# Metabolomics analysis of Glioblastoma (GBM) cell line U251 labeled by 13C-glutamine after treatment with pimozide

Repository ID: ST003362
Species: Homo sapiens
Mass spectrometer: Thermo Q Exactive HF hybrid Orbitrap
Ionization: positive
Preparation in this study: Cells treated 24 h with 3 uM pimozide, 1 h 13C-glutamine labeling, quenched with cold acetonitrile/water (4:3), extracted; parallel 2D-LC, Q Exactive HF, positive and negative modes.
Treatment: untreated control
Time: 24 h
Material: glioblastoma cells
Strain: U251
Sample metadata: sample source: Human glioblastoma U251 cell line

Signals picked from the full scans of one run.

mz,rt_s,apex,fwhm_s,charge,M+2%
118.065,348,6.3e5,3,-,-
546.290,348,3.6e5,4,-,-
290.085,348,3.0e5,3,-,-
470.236,348,2.6e5,4,-,-
119.073,348,2.2e5,2,-,-
354.165,348,1.7e5,3,-,-
210.050,348,1.0e6,2,1,-
273.048,348,6.4e5,3,-,-
152.057,348,5.9e5,3,-,-
257.074,348,5.3e5,3,-,-
400.170,348,4.3e5,2,-,-
306.059,348,3.9e5,3,-,-
77.039,348,2.2e5,2,-,-
544.274,348,1.9e5,1,-,-
268.104,349,3.7e5,2,-,-
121.078,349,3.3e5,2,-,-
93.070,349,3.3e5,3,-,-
558.288,349,3.0e5,4,-,-
105.070,349,2.2e5,1,-,-
91.054,349,7.6e5,3,-,-
204.042,349,7.6e5,3,-,-
414.209,349,5.9e5,5,-,-
562.283,349,4.2e5,4,-,-
574.283,349,2.8e5,2,-,-
74.060,349,2.4e5,2,-,-
121.065,349,2.1e5,1,-,-
353.204,349,2.0e5,3,-,-
486.268,349,1.9e5,4,-,-
176.139,349,1.8e5,3,-,-
472.252,349,5.4e5,4,-,-
484.251,349,3.7e5,4,-,-
528.279,349,2.6e5,3,-,-
440.225,349,2.4e5,4,-,-
397.110,349,2.1e5,1,-,-
576.300,349,1.8e5,1,-,-
222.112,349,4.2e5,46,-,-
514.263,349,2.2e5,2,-,-
150.063,349,2.0e5,2,-,-
426.209,349,5.8e5,4,-,-
410.215,349,2.3e5,2,-,-
